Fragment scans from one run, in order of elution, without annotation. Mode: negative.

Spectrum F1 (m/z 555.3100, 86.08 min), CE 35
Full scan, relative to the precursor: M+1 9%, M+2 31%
idx, peak_mz, height
1, 504.2997, 991
2, 505.3336, 1000

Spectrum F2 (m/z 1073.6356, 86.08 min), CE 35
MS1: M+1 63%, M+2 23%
idx, peak_mz, height
1, 504.4035, 1000
2, 1028.5826, 889

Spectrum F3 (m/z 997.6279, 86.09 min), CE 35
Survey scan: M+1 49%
idx, peak_mz, height
1, 281.1492, 111
2, 478.3223, 1000
3, 664.6764, 46

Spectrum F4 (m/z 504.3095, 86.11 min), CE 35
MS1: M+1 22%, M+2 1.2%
idx, peak_mz, height
1, 279.2245, 1000

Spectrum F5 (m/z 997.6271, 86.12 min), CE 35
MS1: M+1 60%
idx, peak_mz, height
1, 281.3053, 141
2, 478.3405, 1000
3, 953.3169, 23

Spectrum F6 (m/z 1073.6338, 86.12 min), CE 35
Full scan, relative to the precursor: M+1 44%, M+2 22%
idx, peak_mz, height
1, 518.2617, 228
2, 983.4292, 1000

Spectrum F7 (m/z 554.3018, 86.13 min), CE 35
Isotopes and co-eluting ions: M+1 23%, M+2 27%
idx, peak_mz, height
1, 504.3549, 1000
2, 505.3137, 544
3, 506.3376, 169

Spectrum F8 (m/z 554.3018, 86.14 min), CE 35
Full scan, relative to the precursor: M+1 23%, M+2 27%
idx, peak_mz, height
1, 504.3122, 1000
2, 505.3216, 945

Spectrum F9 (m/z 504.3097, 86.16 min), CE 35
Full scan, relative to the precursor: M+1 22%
idx, peak_mz, height
1, 242.1457, 24
2, 279.2418, 1000

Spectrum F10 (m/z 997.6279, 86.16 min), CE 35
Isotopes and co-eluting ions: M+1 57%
idx, peak_mz, height
1, 281.2862, 80
2, 478.2885, 1000

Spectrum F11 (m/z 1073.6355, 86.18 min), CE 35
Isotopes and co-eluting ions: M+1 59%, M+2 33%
idx, peak_mz, height
1, 554.1154, 194
2, 714.5625, 171
3, 791.4769, 427
4, 971.4530, 584
5, 1027.1281, 1000

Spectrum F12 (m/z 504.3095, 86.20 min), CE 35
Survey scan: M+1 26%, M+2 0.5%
idx, peak_mz, height
1, 242.0852, 24
2, 279.2182, 1000

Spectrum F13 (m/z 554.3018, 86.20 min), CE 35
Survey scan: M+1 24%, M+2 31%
idx, peak_mz, height
1, 504.3148, 1000

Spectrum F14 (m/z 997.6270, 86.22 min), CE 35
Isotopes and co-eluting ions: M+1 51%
idx, peak_mz, height
1, 281.2638, 118
2, 478.4012, 1000
3, 479.3618, 263

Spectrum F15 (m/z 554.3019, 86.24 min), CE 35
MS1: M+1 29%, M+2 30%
idx, peak_mz, height
1, 504.3565, 1000

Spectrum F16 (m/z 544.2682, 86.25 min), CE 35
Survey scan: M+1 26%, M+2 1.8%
idx, peak_mz, height
1, 457.2111, 1000

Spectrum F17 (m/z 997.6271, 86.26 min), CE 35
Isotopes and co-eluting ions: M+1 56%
idx, peak_mz, height
1, 281.2982, 148
2, 478.3357, 1000
3, 479.4210, 151

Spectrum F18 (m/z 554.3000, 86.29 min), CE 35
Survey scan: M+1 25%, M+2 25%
idx, peak_mz, height
1, 504.3503, 1000

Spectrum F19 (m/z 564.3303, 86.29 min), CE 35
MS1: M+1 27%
idx, peak_mz, height
1, 504.4282, 125
2, 505.4545, 221
3, 506.3484, 1000

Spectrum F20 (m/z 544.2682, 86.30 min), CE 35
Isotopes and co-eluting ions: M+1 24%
idx, peak_mz, height
1, 439.2579, 23
2, 457.2621, 1000

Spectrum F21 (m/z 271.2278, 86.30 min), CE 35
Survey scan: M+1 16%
idx, peak_mz, height
1, 181.2295, 32
2, 183.1596, 70
3, 209.2232, 39
4, 211.1559, 177
5, 253.2319, 1000

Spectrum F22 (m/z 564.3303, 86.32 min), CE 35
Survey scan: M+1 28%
idx, peak_mz, height
1, 504.3222, 80
2, 505.4389, 215
3, 506.3351, 1000

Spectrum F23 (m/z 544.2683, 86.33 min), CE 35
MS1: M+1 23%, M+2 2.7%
idx, peak_mz, height
1, 153.0669, 20
2, 439.2999, 25
3, 457.2855, 1000

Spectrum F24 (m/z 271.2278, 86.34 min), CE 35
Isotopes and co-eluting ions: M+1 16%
idx, peak_mz, height
1, 183.1612, 61
2, 209.2372, 28
3, 225.2705, 622
4, 227.2194, 25
5, 253.3151, 1000

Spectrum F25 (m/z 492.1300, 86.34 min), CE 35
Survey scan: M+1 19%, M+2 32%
idx, peak_mz, height
1, 454.1881, 430
2, 455.2445, 213
3, 456.2206, 1000

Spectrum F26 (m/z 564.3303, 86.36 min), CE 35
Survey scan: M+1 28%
idx, peak_mz, height
1, 279.3381, 24
2, 504.3383, 1000

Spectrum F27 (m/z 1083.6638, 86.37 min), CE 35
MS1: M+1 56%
idx, peak_mz, height
1, 504.3296, 383
2, 1039.9634, 1000

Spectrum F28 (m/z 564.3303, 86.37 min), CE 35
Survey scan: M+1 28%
idx, peak_mz, height
1, 504.5072, 153
2, 505.4676, 465
3, 506.3663, 1000

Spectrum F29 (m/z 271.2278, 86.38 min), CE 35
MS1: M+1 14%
idx, peak_mz, height
1, 155.1200, 44
2, 181.2113, 25
3, 183.2137, 50
4, 209.1958, 30
5, 211.2572, 86
6, 225.2130, 545
7, 234.9733, 22
8, 253.2803, 1000

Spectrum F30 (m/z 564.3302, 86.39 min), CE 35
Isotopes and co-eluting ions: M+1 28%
idx, peak_mz, height
1, 504.3391, 1000

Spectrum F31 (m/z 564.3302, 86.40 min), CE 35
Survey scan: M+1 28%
idx, peak_mz, height
1, 504.3320, 1000
2, 505.3400, 55

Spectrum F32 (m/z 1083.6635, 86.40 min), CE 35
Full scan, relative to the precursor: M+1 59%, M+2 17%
idx, peak_mz, height
1, 711.7599, 191
2, 735.5670, 727
3, 752.2275, 792
4, 962.0417, 727
5, 1023.3230, 1000
6, 1045.6274, 194
7, 1049.4324, 669

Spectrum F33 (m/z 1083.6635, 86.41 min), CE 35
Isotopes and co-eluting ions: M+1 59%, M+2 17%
idx, peak_mz, height
1, 504.4005, 418
2, 564.2883, 767
3, 565.5701, 585
4, 715.6043, 918
5, 1069.3739, 1000

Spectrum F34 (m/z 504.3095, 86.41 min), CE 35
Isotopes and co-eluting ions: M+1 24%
idx, peak_mz, height
1, 242.0847, 27
2, 279.2864, 1000

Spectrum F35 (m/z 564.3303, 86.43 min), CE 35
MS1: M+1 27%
idx, peak_mz, height
1, 279.3107, 22
2, 504.3206, 1000

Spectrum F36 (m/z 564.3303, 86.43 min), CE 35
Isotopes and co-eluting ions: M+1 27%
idx, peak_mz, height
1, 504.3263, 1000
2, 505.3163, 154

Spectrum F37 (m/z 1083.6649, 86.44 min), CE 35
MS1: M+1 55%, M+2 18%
idx, peak_mz, height
1, 752.7048, 997
2, 961.7698, 1000
3, 1065.5385, 966

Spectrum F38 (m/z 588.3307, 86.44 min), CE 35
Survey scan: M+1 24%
idx, peak_mz, height
1, 528.3213, 1000

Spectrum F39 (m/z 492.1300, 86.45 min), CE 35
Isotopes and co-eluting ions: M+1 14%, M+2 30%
idx, peak_mz, height
1, 454.2185, 461
2, 455.2393, 317
3, 456.2470, 1000

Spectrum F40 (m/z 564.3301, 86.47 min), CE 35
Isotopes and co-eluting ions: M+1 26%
idx, peak_mz, height
1, 504.3349, 1000
2, 505.3563, 40

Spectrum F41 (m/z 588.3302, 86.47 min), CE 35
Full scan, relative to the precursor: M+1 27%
idx, peak_mz, height
1, 528.3476, 1000

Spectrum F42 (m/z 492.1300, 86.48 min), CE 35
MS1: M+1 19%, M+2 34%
idx, peak_mz, height
1, 454.2384, 460
2, 455.2347, 290
3, 456.2278, 1000

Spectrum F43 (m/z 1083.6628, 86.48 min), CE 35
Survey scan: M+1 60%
idx, peak_mz, height
1, 504.2534, 598
2, 802.3939, 465
3, 1052.6726, 1000
4, 1066.6699, 272

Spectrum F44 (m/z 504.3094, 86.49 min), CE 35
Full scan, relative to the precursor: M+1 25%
idx, peak_mz, height
1, 242.0912, 21
2, 279.2749, 1000
3, 280.2670, 288

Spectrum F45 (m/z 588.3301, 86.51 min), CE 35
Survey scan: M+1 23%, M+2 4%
idx, peak_mz, height
1, 528.3478, 1000

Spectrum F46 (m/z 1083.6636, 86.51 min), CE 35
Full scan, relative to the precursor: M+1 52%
idx, peak_mz, height
1, 504.2856, 1000
2, 564.5367, 195
3, 753.8995, 398

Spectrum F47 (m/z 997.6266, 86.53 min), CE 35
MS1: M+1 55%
idx, peak_mz, height
1, 281.2738, 146
2, 478.4120, 1000
3, 981.7113, 24

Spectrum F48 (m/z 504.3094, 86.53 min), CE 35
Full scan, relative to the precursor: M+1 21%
idx, peak_mz, height
1, 242.1786, 20
2, 279.2721, 1000
3, 280.2565, 596

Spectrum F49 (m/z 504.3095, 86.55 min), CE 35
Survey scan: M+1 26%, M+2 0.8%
idx, peak_mz, height
1, 279.2808, 1000

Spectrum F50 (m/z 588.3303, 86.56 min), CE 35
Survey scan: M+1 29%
idx, peak_mz, height
1, 528.3604, 1000
2, 529.3460, 226

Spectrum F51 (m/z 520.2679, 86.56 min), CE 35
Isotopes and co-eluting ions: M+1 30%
idx, peak_mz, height
1, 152.9384, 26
2, 433.3577, 1000
3, 484.2123, 32

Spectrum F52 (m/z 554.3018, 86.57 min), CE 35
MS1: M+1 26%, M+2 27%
idx, peak_mz, height
1, 504.3066, 1000
2, 505.3093, 652
3, 506.4057, 148

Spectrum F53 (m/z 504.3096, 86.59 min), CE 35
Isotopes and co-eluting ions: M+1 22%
idx, peak_mz, height
1, 279.2743, 1000

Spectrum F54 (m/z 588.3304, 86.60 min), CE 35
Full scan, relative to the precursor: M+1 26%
idx, peak_mz, height
1, 528.3503, 1000
2, 529.3331, 219

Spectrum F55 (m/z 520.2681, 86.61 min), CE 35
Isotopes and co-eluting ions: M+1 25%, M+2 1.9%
idx, peak_mz, height
1, 153.0425, 28
2, 415.2582, 22
3, 433.2900, 1000
4, 484.1818, 33

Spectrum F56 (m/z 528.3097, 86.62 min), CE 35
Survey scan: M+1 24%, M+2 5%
idx, peak_mz, height
1, 214.0532, 21
2, 224.1344, 20
3, 259.2021, 110
4, 303.2887, 847
5, 331.3081, 1000

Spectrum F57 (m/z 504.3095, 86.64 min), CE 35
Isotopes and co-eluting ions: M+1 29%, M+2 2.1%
idx, peak_mz, height
1, 279.2258, 1000
2, 468.1499, 24

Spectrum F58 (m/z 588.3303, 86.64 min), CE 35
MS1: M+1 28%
idx, peak_mz, height
1, 528.3546, 1000
2, 529.3350, 170

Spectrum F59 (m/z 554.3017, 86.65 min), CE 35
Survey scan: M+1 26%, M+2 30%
idx, peak_mz, height
1, 504.4211, 1000

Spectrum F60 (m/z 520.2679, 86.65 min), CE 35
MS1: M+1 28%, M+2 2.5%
idx, peak_mz, height
1, 153.0038, 29
2, 433.2408, 1000
3, 484.1859, 28

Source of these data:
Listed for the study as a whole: food metagenome, blank sample
MS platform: LTQ-FT (Thermo Fisher Scientific)
This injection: food: Pork sausage Vienna; organism: food metagenome
Data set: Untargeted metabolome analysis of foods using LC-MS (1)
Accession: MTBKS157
